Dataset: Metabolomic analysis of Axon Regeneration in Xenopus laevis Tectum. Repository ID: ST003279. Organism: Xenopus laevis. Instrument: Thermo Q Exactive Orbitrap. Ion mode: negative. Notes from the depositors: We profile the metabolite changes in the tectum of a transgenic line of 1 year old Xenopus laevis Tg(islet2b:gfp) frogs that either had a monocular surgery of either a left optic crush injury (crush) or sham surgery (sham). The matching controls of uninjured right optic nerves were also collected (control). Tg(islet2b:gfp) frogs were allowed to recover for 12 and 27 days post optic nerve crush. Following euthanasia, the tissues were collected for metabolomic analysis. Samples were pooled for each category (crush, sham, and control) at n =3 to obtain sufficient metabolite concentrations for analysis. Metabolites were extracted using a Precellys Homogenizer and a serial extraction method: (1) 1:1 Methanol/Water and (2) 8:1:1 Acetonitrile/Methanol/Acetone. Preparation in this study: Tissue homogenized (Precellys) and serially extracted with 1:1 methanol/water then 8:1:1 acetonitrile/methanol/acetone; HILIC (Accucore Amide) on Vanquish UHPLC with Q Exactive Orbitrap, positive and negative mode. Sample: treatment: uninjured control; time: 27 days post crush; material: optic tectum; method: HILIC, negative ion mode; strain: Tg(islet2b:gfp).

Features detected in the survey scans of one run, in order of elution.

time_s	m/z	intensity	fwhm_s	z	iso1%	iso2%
254	105.018	1.4e4	3	-	-	-
254	93.007	1.2e4	4	-	-	-
254	92.927	6.1e3	5	-	-	-
254	226.966	2.3e3	4	-	-	-
254	87.716	2.1e3	27	-	-	-
255	180.972	3.6e4	3	-	-	-
255	189.931	3.4e4	4	-	-	-
255	180.899	3.2e4	4	-	-	-
255	128.959	2.6e4	3	-	-	-
255	196.947	7.0e3	5	-	-	-
255	258.916	5.9e3	4	-	-	-
255	248.887	5.7e3	5	-	-	-
255	137.008	5.4e3	6	-	-	-
255	384.936	5.0e3	5	-	-	-
255	129.975	4.5e3	6	-	-	-
255	335.863	3.4e3	7	-	-	-
255	307.773	3.3e3	6	-	-	-
255	96.959	3.0e3	6	-	-	-
255	239.858	2.8e3	12	-	-	-
255	150.941	2.6e3	20	-	-	-
255	184.886	2.6e3	28	-	-	-
255	317.802	2.2e3	13	-	-	-
255	120.927	1.7e3	13	-	-	-
255	324.836	1.6e3	9	-	-	-
256	87.716	1.7e3	34	-	-	-
261	180.972	4.3e4	4	-	-	-
261	180.899	4.2e4	4	-	-	-
261	161.842	4.1e4	6	-	-	-
261	172.867	3.6e4	6	-	-	-
261	82.971	3.5e4	4	-	-	-
261	174.955	3.4e4	4	-	-	-
261	166.832	3.4e4	5	-	-	-
261	179.902	3.2e4	4	-	-	-
261	248.961	2.7e4	4	-	-	-
261	169.873	2.5e4	4	-	-	-
261	92.006	2.4e4	4	-	-	-
261	159.844	2.1e4	4	-	-	-
261	257.819	2.0e4	6	-	-	-
261	255.822	1.8e4	6	-	-	-
261	102.956	1.8e4	4	-	-	-
261	171.870	1.8e4	4	-	-	-
261	182.896	1.7e4	3	-	-	-
261	316.948	1.2e4	4	-	-	-
261	146.938	1.2e4	6	-	-	-
261	93.007	1.1e4	4	-	-	-
261	126.880	1.1e4	3	-	-	-
261	158.978	1.0e4	6	-	-	-
261	196.947	9.4e3	4	-	-	-
261	181.899	8.8e3	6	-	-	-
261	145.941	8.5e3	6	-	-	-
261	219.855	8.4e3	4	-	-	-
261	164.927	8.4e3	7	-	-	-
261	221.852	7.6e3	4	-	-	-
261	247.890	7.6e3	4	-	-	-
261	136.909	7.5e3	6	-	-	-
261	259.816	7.4e3	6	-	-	-
261	235.926	7.1e3	6	-	-	-
261	185.865	6.9e3	6	-	-	-
261	128.877	6.7e3	4	-	-	-
261	123.901	6.7e3	6	-	-	-
261	258.916	6.6e3	6	-	-	-
261	203.947	6.6e3	10	-	-	-
261	92.927	6.3e3	5	-	-	-
261	332.922	6.0e3	7	-	-	-
261	118.930	6.0e3	12	-	-	-
261	384.936	6.0e3	6	-	-	-
261	325.833	5.9e3	4	-	-	-
261	421.227	5.6e3	7	-	-	-
261	257.919	5.4e3	8	-	-	-
261	148.006	5.1e3	4	-	-	-
261	174.864	4.8e3	6	-	-	-
261	265.851	4.7e3	8	-	-	-
261	335.862	4.6e3	6	-	-	-
261	188.933	4.6e3	7	-	-	-
261	135.912	4.5e3	6	-	-	-
261	242.943	4.4e3	6	-	-	-
261	186.864	4.4e3	10	-	-	-
261	140.912	3.7e3	14	-	-	-
261	305.776	3.6e3	5	-	-	-
261	315.804	3.6e3	5	-	-	-
261	119.946	3.6e3	17	-	-	-
261	178.904	3.6e3	9	-	-	-
261	400.910	3.4e3	20	-	-	-
261	214.880	3.2e3	5	-	-	-
261	168.875	3.0e3	17	-	-	-
261	125.883	3.0e3	22	-	-	-
261	194.915	3.0e3	13	-	-	-
261	452.923	3.0e3	22	-	-	-
261	210.824	2.6e3	4	-	-	-
261	204.791	2.5e3	6	-	-	-
261	191.928	2.3e3	10	-	-	-
261	208.837	1.9e3	26	-	-	-
261	316.802	1.8e3	17	-	-	-
261	249.887	1.8e3	21	-	-	-
261	196.892	1.8e3	23	-	-	-
261	306.775	1.7e3	22	-	-	-
261	127.880	1.7e3	6	-	-	-
261	789.427	1.7e3	8	-	-	-
261	206.921	1.6e3	5	-	-	-
261	168.836	1.6e3	16	-	-	-
261	87.717	1.6e3	7	-	-	-
261	320.887	1.5e3	9	-	-	-
261	137.909	1.5e3	23	-	-	-
266	80.974	2.6e4	3	-	-	-
267	187.861	1.6e4	8	-	-	-
268	82.971	2.6e4	4	-	-	-
268	92.006	2.0e4	4	-	-	-
268	102.956	9.2e3	4	-	-	-
268	105.018	7.0e3	4	-	-	-
268	211.830	1.8e3	29	-	-	-
268	186.883	1.6e3	34	-	-	-
268	172.941	1.5e3	21	-	-	-
269	180.972	3.5e4	4	-	-	-
269	189.931	3.5e4	4	-	-	-
269	163.839	2.3e4	4	-	-	-
269	316.948	1.4e4	4	-	-	-
269	182.896	1.2e4	4	-	-	-
269	126.880	9.1e3	4	-	-	-
269	164.926	7.9e3	4	-	-	-
269	136.909	7.9e3	4	-	-	-
269	145.941	7.1e3	5	-	-	-
269	264.935	7.1e3	3	-	-	-
269	204.944	6.5e3	4	-	-	-
269	185.865	6.0e3	4	-	-	-
269	165.836	5.7e3	4	-	-	-
269	203.947	5.4e3	6	-	-	-
269	384.936	5.1e3	5	-	-	-
269	332.922	5.1e3	4	-	-	-
269	128.877	5.0e3	4	-	-	-
269	238.932	4.4e3	5	-	-	-
269	162.842	4.3e3	6	-	-	-
269	237.861	3.7e3	35	-	-	-
269	148.006	3.5e3	5	-	-	-
269	127.000	2.8e3	14	-	-	-
269	188.971	2.6e3	17	-	-	-
269	304.779	2.0e3	5	-	-	-
269	250.884	1.8e3	17	-	-	-
272	87.721	2.1e3	9	-	-	-
272	789.443	1.8e3	20	-	-	-
273	189.858	1.2e4	8	-	-	-
275	82.971	2.6e4	7	-	-	-
275	82.953	2.4e4	8	-	-	-
275	190.928	1.8e4	6	-	-	-
275	92.006	1.3e4	4	-	-	-
275	137.008	5.9e3	7	-	-	-
275	92.927	5.5e3	4	-	-	-
275	105.018	4.9e3	5	-	-	-
275	94.924	4.2e3	5	-	-	-
275	158.978	3.7e3	13	-	-	-
275	437.688	2.0e3	18	-	-	-
280	257.819	3.8e4	4	-	-	-
280	255.822	3.8e4	4	-	-	-
280	161.841	3.5e4	4	-	-	-
280	159.844	2.7e4	4	-	-	-
280	180.899	1.9e4	4	-	-	-
280	193.815	1.5e4	4	-	-	-
280	259.816	1.3e4	5	-	-	-
280	187.860	1.3e4	4	-	-	-
280	221.852	1.0e4	4	-	-	-
280	219.855	8.9e3	4	-	-	-
280	441.682	6.1e3	4	-	-	-
280	265.851	5.2e3	3	-	-	-
280	439.684	5.1e3	6	-	-	-
280	136.909	4.0e3	4	-	-	-
280	223.849	4.0e3	9	-	-	-
280	157.862	3.2e3	4	-	-	-
280	443.678	2.9e3	16	-	-	-
280	258.819	2.8e3	16	-	-	-
280	253.827	2.7e3	16	-	-	-
280	145.941	2.6e3	8	-	-	-
280	469.713	2.4e3	19	-	-	-
280	261.813	1.9e3	13	-	-	-
280	166.834	1.8e3	36	-	-	-
280	154.898	1.7e3	15	-	-	-
284	789.430	1.7e3	12	-	-	-
285	132.867	1.9e4	8	-	-	-
285	82.971	1.5e4	4	-	-	-
285	102.956	6.8e3	5	-	-	-
285	189.931	6.4e3	15	-	-	-
287	87.713	1.5e3	54	-	-	-
289	82.971	2.1e4	4	-	-	-
289	105.018	6.1e3	5	-	-	-
293	82.971	3.7e4	4	-	-	-
293	180.972	1.3e4	13	-	-	-
293	104.953	4.2e3	5	-	-	-
293	84.950	3.7e3	7	-	-	-
293	170.943	3.0e3	7	-	-	-
293	96.959	2.6e3	8	-	-	-
294	92.927	1.6e4	3	-	-	-
294	102.956	1.4e4	4	-	-	-
294	94.924	1.1e4	4	-	-	-
300	102.956	1.0e4	4	-	-	-
300	180.972	9.7e3	4	-	-	-
301	82.971	3.5e4	4	-	-	-
301	92.927	1.7e4	4	-	-	-
301	92.006	1.1e4	4	-	-	-
301	134.864	9.7e3	7	-	-	-
301	104.953	7.6e3	5	-	-	-
301	82.953	7.2e3	5	-	-	-
301	187.860	5.8e3	3	-	-	-
